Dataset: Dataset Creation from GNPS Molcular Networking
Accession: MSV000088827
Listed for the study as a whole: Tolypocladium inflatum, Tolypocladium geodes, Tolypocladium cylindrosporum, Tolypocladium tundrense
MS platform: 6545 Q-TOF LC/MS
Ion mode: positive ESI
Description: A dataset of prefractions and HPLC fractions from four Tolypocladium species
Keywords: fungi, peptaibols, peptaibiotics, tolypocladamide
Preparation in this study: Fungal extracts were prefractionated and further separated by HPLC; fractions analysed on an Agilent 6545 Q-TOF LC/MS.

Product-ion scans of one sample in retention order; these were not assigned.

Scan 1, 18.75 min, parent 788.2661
|m/e|Int.|
|:-:|:-:|
|237.078|100|
|238.079|42|
|207.034|13|
|73.047|11|
|207.068|7|
|239.082|6|
|657.914|4|

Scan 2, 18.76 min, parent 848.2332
|m/e|Int.|
|:-:|:-:|
|237.079|100|
|238.080|23|
|239.075|10|
|311.098|8|
|355.069|7|

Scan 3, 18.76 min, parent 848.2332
|m/e|Int.|
|:-:|:-:|
|237.078|100|
|238.080|26|
|239.076|15|
|207.068|13|
|207.032|12|
|281.051|9|
|73.046|8|
|163.058|7|

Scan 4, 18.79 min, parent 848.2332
|m/e|Int.|
|:-:|:-:|
|237.078|100|
|238.080|24|
|73.047|19|
|207.068|16|
|239.078|12|
|281.049|5|
|89.041|5|
|208.068|4|

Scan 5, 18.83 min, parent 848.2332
|m/e|Int.|
|:-:|:-:|
|237.078|100|
|238.079|28|
|207.069|13|
|73.046|12|
|239.076|6|
|89.042|4|
|240.076|4|

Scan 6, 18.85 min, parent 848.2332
|m/e|Int.|
|:-:|:-:|
|237.078|100|
|238.079|16|
|239.076|10|
|207.068|10|
|73.047|10|
|147.065|4|

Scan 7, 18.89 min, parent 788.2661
|m/e|Int.|
|:-:|:-:|
|237.078|100|
|238.079|21|
|239.077|11|
|163.059|8|
|312.098|5|
|311.095|4|
|281.052|4|

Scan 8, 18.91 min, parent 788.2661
|m/e|Int.|
|:-:|:-:|
|237.078|100|
|238.082|22|
|239.079|11|
|221.083|7|
|445.122|7|
|147.063|6|
|788.266|5|
|240.077|5|
|311.097|5|
|281.053|5|
|385.113|4|

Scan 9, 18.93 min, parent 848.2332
|m/e|Int.|
|:-:|:-:|
|237.078|100|
|239.076|17|
|238.079|14|
|311.098|11|
|312.099|5|
|371.100|5|

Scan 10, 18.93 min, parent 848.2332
|m/e|Int.|
|:-:|:-:|
|237.078|100|
|238.079|25|
|239.077|13|

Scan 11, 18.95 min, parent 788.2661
|m/e|Int.|
|:-:|:-:|
|237.077|100|
|238.078|32|
|239.073|22|
|73.047|11|
|281.051|10|
|207.031|9|
|207.068|8|
|236.149|6|
|225.020|5|
|147.065|5|
|133.047|5|
|133.087|5|
|163.060|5|

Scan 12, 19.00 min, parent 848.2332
|m/e|Int.|
|:-:|:-:|
|237.079|100|
|238.079|29|
|239.076|14|
|73.047|13|
|207.068|11|

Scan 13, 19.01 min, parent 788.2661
|m/e|Int.|
|:-:|:-:|
|237.077|100|
|238.078|25|
|207.069|15|
|239.077|8|
|223.027|7|
|236.148|5|

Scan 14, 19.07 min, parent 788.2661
|m/e|Int.|
|:-:|:-:|
|237.078|100|
|238.084|16|
|239.076|15|
|59.050|7|

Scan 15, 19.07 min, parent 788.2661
|m/e|Int.|
|:-:|:-:|
|237.078|100|
|238.081|22|
|239.077|11|

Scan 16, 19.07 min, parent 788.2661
|m/e|Int.|
|:-:|:-:|
|237.078|100|
|207.069|22|
|238.079|21|
|73.046|18|
|207.029|18|
|239.075|16|
|163.057|13|
|221.083|7|
|301.189|7|
|135.115|6|
|236.146|5|
|64.977|5|
|225.019|4|
|147.066|4|
|496.390|4|

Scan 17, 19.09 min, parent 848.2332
|m/e|Int.|
|:-:|:-:|
|237.078|100|
|238.080|17|
|239.076|12|
|311.098|8|
|355.069|8|

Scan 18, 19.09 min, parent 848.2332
|m/e|Int.|
|:-:|:-:|
|237.078|100|
|238.079|26|
|73.047|15|
|207.068|11|
|239.076|11|
|147.065|5|
|208.069|5|
|281.047|4|

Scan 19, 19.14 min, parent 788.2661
|m/e|Int.|
|:-:|:-:|
|237.078|100|
|238.080|13|
|239.075|10|
|221.085|7|
|311.098|7|
|163.059|7|
|207.030|6|
|97.100|5|
|356.069|5|
|147.067|4|

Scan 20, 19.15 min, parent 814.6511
|m/e|Int.|
|:-:|:-:|
|814.652|100|
|115.076|45|
|431.310|45|
|801.160|18|
|503.101|14|
|445.113|14|
|740.607|13|
|741.194|13|
|563.065|12|
|784.528|9|
|727.592|8|
|355.069|5|
|431.352|3|

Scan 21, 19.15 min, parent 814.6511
|m/e|Int.|
|:-:|:-:|
|728.582|100|
|727.584|72|
|814.654|29|
|451.291|28|
|740.601|26|
|414.303|24|
|658.404|24|
|567.917|24|
|341.017|24|
|409.331|19|
|356.976|18|
|282.049|15|
|373.264|13|
|728.656|12|
|729.594|11|
|757.588|7|
|462.315|7|
|133.085|6|
|742.623|5|
|567.949|5|
|540.389|5|
|355.069|5|

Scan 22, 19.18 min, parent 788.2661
|m/e|Int.|
|:-:|:-:|
|237.079|100|
|238.079|46|
|311.097|15|
|295.103|7|
|239.072|6|
|385.115|5|
|184.074|4|

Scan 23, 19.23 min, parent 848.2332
|m/e|Int.|
|:-:|:-:|
|237.078|100|
|238.079|17|
|311.098|11|
|239.076|8|
|848.228|7|

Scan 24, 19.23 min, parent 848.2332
|m/e|Int.|
|:-:|:-:|
|237.078|100|
|238.079|18|
|239.076|11|
|281.050|6|
|355.070|5|
|311.097|5|

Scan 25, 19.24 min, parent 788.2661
|m/e|Int.|
|:-:|:-:|
|237.078|100|
|238.079|17|
|239.076|13|
|311.095|7|
|312.098|6|
|296.104|5|
|355.062|4|

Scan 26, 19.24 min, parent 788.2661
|m/e|Int.|
|:-:|:-:|
|237.078|100|
|207.067|25|
|238.077|16|
|239.073|13|
|281.047|7|
|207.033|5|
|221.083|5|
|240.082|4|
|236.147|4|

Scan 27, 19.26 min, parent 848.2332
|m/e|Int.|
|:-:|:-:|
|237.078|100|
|238.080|28|
|73.046|14|
|239.076|10|
|163.058|7|
|207.068|5|

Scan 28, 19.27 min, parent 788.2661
|m/e|Int.|
|:-:|:-:|
|237.078|100|
|238.079|36|
|239.076|22|
|209.064|7|
|239.027|5|
|311.099|5|
|355.067|4|
|327.194|4|
|100.112|4|

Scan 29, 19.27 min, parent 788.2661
|m/e|Int.|
|:-:|:-:|
|237.078|100|
|238.079|22|
|73.047|16|
|207.066|14|
|239.076|10|
|281.050|5|
|147.062|4|
|221.083|4|
|208.071|4|

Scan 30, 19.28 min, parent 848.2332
|m/e|Int.|
|:-:|:-:|
|237.079|100|
|238.079|28|
|281.050|9|
|311.095|9|
|848.234|8|
|385.116|8|
|239.078|5|
|459.132|4|

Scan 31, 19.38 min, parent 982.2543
|m/e|Int.|
|:-:|:-:|
|73.046|100|
|281.051|70|
|341.021|45|
|223.061|44|
|207.031|33|
|355.069|32|
|224.066|29|
|184.012|24|
|266.997|24|
|149.062|22|
|282.052|22|
|222.080|20|
|267.997|20|
|357.070|17|
|211.149|12|
|594.938|12|
|352.233|12|
|293.208|8|
|750.466|7|
|265.019|7|
|343.014|5|
|230.119|4|
|751.656|4|
|147.063|4|

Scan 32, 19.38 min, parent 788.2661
|m/e|Int.|
|:-:|:-:|
|237.078|100|
|238.078|16|
|239.075|13|
|788.261|8|
|311.098|5|
|312.098|4|

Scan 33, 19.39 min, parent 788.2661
|m/e|Int.|
|:-:|:-:|
|237.078|100|
|238.080|14|
|239.078|13|
|73.045|12|
|223.026|11|
|207.030|10|
|59.049|10|
|148.063|9|
|281.052|8|
|207.067|7|
|97.062|7|
|265.016|4|

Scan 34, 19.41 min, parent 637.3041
|m/e|Int.|
|:-:|:-:|
|637.301|100|
|581.239|91|
|371.040|16|
|525.174|16|
|277.125|15|
|319.223|13|
|584.244|13|
|605.469|10|
|582.241|9|
|440.791|8|
|550.023|8|
|581.015|7|
|337.073|7|
|469.117|4|

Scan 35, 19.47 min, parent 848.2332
|m/e|Int.|
|:-:|:-:|
|237.079|100|
|238.079|22|
|239.076|16|
|311.096|8|

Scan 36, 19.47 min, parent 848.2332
|m/e|Int.|
|:-:|:-:|
|237.078|100|
|238.079|25|
|239.075|13|
|73.047|8|

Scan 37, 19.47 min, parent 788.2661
|m/e|Int.|
|:-:|:-:|
|237.079|100|
|238.081|15|
|311.096|12|
|239.077|7|
|788.271|5|
|460.129|5|
|533.147|5|
|459.138|5|

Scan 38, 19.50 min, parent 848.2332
|m/e|Int.|
|:-:|:-:|
|237.078|100|
|238.079|20|
|73.047|11|
|239.076|9|
|207.067|7|

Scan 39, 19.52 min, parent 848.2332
|m/e|Int.|
|:-:|:-:|
|237.078|100|
|238.080|19|
|311.098|10|
|848.235|8|
|239.075|4|
|371.101|4|

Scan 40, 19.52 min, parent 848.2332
|m/e|Int.|
|:-:|:-:|
|237.079|100|
|238.080|24|
|239.077|17|
|73.047|15|
|207.029|7|
|207.068|4|
